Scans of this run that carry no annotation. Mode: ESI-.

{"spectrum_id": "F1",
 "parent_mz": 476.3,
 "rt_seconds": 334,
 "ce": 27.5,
 "data": [[279.2, 10000], [280.3, 1221]]}

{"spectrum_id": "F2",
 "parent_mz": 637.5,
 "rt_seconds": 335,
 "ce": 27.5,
 "data": [[267.0, 279], [295.3, 3599], [296.4, 231], [313.4, 896], [317.6, 3782], [318.5, 3728], [319.8, 439], [331.3, 4609], [332.3, 1015], [335.2, 577], [353.5, 480], [371.3, 313], [372.2, 203], [378.5, 914], [393.1, 493], [408.6, 232], [417.3, 735], [418.4, 920], [419.6, 277], [431.3, 360], [476.2, 753], [481.2, 307], [498.5, 270], [505.3, 10000], [506.4, 3433], [551.8, 270], [580.0, 441], [588.5, 884], [604.7, 1183], [619.7, 370], [620.8, 422], [637.8, 1885]]}

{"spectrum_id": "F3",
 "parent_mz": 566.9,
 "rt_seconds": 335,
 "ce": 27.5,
 "data": [[176.2, 3826], [181.0, 997], [266.1, 686], [283.3, 1172], [293.2, 923], [310.3, 2075], [311.4, 2646], [313.1, 1646], [323.5, 2445], [336.6, 1232], [338.5, 3760], [339.4, 3982], [352.4, 951], [364.4, 3005], [365.3, 2029], [366.3, 673], [433.4, 886], [447.5, 968], [449.0, 833], [476.5, 943], [477.4, 936], [484.5, 2146], [504.5, 778], [507.7, 1993], [517.4, 975], [518.6, 2957], [521.2, 934], [522.5, 3357], [533.6, 2720], [535.5, 10000], [539.7, 1801], [547.5, 2920], [548.6, 950], [549.4, 1052], [565.4, 5259], [566.6, 4409]]}

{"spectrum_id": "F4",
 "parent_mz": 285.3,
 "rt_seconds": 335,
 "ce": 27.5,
 "data": [[266.1, 10000], [267.1, 927], [268.3, 442], [285.2, 2955]]}

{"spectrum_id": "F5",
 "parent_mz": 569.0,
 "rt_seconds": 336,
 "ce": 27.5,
 "data": [[283.3, 10000], [284.3, 1102]]}

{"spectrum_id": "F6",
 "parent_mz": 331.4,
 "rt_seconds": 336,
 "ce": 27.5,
 "data": [[313.3, 10000], [314.2, 1543], [331.3, 299]]}

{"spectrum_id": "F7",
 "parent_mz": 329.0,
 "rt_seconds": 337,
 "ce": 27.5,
 "data": [[251.2, 233], [283.2, 5479], [284.2, 492], [285.3, 5942], [293.1, 259], [310.3, 1182], [311.3, 10000], [312.3, 680], [313.3, 830], [329.3, 375]]}

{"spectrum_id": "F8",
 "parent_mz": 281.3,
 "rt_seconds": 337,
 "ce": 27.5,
 "data": [[253.2, 1268], [261.3, 432], [262.2, 970], [263.3, 10000], [266.3, 2581], [281.3, 8242]]}

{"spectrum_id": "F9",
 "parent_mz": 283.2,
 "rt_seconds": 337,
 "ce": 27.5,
 "data": [[82.9, 547], [109.0, 232], [255.1, 146], [265.3, 2234], [266.6, 292], [283.3, 10000]]}

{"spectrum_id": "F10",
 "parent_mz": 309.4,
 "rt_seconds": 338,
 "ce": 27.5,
 "data": [[153.0, 363], [155.2, 316], [169.2, 293], [209.1, 571], [251.3, 600], [291.2, 10000], [292.4, 1043], [309.2, 3037]]}

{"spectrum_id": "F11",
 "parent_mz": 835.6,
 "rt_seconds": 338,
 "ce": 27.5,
 "data": [[241.1, 1268], [253.2, 269], [255.2, 4167], [256.2, 489], [281.3, 2236], [282.2, 238], [283.3, 2064], [284.2, 333], [297.1, 1697], [315.1, 222], [391.1, 5566], [392.2, 840], [409.1, 325], [417.2, 995], [419.2, 1592], [420.2, 316], [551.3, 391], [553.2, 10000], [554.3, 2310], [571.3, 1797], [572.4, 454], [579.3, 2399], [580.5, 590], [581.3, 2527], [582.3, 765], [597.3, 225], [599.4, 389], [699.5, 746], [700.5, 284], [701.6, 784], [702.7, 471], [742.7, 214], [743.7, 901], [744.6, 226]]}

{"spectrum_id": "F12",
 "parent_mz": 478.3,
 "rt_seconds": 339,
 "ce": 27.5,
 "data": [[281.2, 10000]]}

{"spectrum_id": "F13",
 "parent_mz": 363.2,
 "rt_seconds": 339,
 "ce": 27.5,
 "data": [[271.2, 10000], [289.1, 5771]]}

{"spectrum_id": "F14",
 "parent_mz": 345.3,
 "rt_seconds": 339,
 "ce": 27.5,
 "data": [[313.3, 10000], [314.3, 1600], [331.3, 372]]}

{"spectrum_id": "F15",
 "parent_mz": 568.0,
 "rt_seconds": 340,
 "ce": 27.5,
 "data": [[407.2, 10000], [433.3, 252], [534.7, 230], [536.6, 508]]}

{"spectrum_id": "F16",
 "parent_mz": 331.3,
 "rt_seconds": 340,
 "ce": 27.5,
 "data": [[313.3, 10000], [314.3, 1849], [331.2, 373]]}

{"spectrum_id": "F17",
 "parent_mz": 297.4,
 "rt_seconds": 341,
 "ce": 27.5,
 "data": [[169.1, 413], [197.3, 216], [269.2, 668], [278.0, 786], [279.3, 10000], [280.2, 2223], [297.3, 4250]]}

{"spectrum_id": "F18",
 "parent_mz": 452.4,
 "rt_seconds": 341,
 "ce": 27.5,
 "data": [[255.2, 10000], [256.3, 1177]]}

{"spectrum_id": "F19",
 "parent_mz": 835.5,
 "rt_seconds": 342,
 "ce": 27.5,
 "data": [[241.0, 2419], [253.2, 429], [255.3, 4299], [256.3, 565], [281.3, 1885], [283.2, 3245], [284.3, 471], [297.1, 1842], [315.1, 332], [389.3, 340], [391.2, 7295], [392.3, 788], [409.2, 349], [417.3, 971], [419.2, 3621], [420.2, 524], [551.4, 881], [553.3, 10000], [554.4, 2262], [571.4, 2502], [572.3, 480], [579.3, 2001], [580.8, 1699], [581.5, 4009], [582.4, 627], [597.4, 707], [599.4, 838], [673.4, 351], [699.6, 1183], [700.6, 1011], [701.6, 1824], [702.7, 549], [742.6, 304], [743.7, 1248], [744.6, 605], [758.6, 328]]}

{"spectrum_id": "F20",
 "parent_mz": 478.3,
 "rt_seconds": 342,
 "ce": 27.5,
 "data": [[281.2, 10000], [282.3, 709]]}

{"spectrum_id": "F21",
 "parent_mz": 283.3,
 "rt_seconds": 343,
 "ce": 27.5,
 "data": [[80.8, 203], [83.0, 1268], [109.0, 682], [132.8, 209], [135.0, 1473], [159.1, 950], [162.1, 334], [162.9, 497], [169.2, 230], [173.4, 1444], [174.0, 5122], [175.1, 521], [180.3, 246], [185.0, 636], [187.2, 1663], [188.1, 401], [189.1, 981], [199.1, 1924], [200.2, 293], [201.2, 223], [203.0, 222], [214.1, 380], [215.3, 301], [226.2, 370], [227.4, 214], [239.5, 542], [241.3, 236], [253.2, 360], [255.2, 613], [263.2, 918], [264.2, 494], [265.1, 10000], [266.3, 1469], [281.3, 472], [283.3, 1301]]}

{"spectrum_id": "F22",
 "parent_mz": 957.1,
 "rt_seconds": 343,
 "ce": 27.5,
 "data": [[281.3, 1113], [478.3, 10000]]}

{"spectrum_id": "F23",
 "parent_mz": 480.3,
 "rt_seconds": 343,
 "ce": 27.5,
 "data": [[281.3, 3557], [282.2, 10000], [283.2, 917]]}

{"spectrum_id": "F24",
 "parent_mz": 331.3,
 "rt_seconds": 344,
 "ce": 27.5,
 "data": [[313.3, 10000], [314.3, 1692], [331.3, 317]]}

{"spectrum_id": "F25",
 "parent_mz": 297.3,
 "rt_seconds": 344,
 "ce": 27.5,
 "data": [[107.2, 453], [109.3, 226], [127.3, 529], [160.2, 293], [161.4, 253], [170.9, 773], [177.0, 786], [182.8, 316], [188.1, 273], [197.1, 451], [202.1, 721], [211.2, 468], [213.2, 569], [214.0, 434], [215.3, 422], [217.4, 547], [228.3, 868], [253.7, 307], [255.2, 494], [263.4, 303], [266.4, 212], [279.2, 10000], [280.4, 2539], [281.2, 978], [282.2, 354], [294.6, 551], [297.4, 5361]]}

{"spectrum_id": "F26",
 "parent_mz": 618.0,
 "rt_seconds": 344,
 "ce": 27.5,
 "data": [[285.3, 230], [457.3, 10000], [483.3, 649], [540.7, 641], [542.2, 9370], [555.3, 235], [556.4, 721], [599.5, 616]]}

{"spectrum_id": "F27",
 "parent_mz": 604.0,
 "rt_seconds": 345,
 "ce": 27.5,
 "data": [[255.3, 314], [285.4, 356], [457.2, 10000], [470.3, 225], [483.3, 1505], [528.2, 616], [529.3, 330], [541.8, 863], [542.5, 5513], [545.5, 234]]}

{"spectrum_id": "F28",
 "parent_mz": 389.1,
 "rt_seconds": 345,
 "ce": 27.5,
 "data": [[271.2, 261], [297.2, 10000], [315.1, 7778]]}

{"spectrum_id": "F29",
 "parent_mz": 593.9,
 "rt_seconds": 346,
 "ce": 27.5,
 "data": [[235.4, 2278], [281.4, 1648], [282.1, 1240], [291.2, 1036], [293.3, 3030], [311.3, 3347], [325.3, 4595], [337.1, 1490], [338.2, 1678], [339.3, 1908], [349.3, 1504], [364.2, 2795], [365.6, 2025], [366.6, 3403], [367.5, 4937], [368.4, 1941], [392.3, 4697], [408.6, 1118], [433.3, 2627], [462.4, 1685], [463.3, 2517], [475.7, 1332], [499.8, 2284], [501.0, 1180], [504.7, 2517], [544.8, 1445], [547.1, 1273], [549.2, 3472], [550.3, 1511], [560.5, 3936], [562.8, 10000], [563.6, 4600], [564.7, 2524], [574.7, 2476], [575.4, 2410], [576.4, 1164]]}

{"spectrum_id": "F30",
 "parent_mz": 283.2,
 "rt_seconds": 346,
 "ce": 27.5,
 "data": [[82.9, 1085], [109.1, 679], [123.1, 260], [135.1, 1699], [137.0, 329], [145.1, 207], [146.0, 348], [147.1, 232], [148.9, 207], [155.1, 639], [159.0, 1001], [161.1, 747], [163.1, 654], [173.2, 926], [174.0, 7324], [175.2, 290], [179.2, 297], [185.0, 565], [187.1, 2136], [188.2, 519], [189.2, 1174], [190.2, 219], [199.1, 3704], [200.1, 526], [203.2, 390], [205.3, 201], [214.2, 654], [215.2, 262], [227.1, 483], [253.2, 228], [255.1, 626], [263.1, 1084], [264.2, 239], [265.2, 10000], [266.2, 1476]]}

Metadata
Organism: Rattus norvegicus
Mass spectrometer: Thermo Q Exactive Orbitrap
Preparation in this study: Brain hemisphere flash frozen in liquid nitrogen; reversed phase ACE Excel 2 C18-PFP column (100 x 2.1 mm, 2 um); Thermo Q Exactive Orbitrap, positive and negative modes.
Method: negative mode, reversed phase C18-PFP
Material: brain tissue
This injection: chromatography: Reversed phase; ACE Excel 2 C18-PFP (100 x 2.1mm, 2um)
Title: Cocaine administration and withdrawal
Accession: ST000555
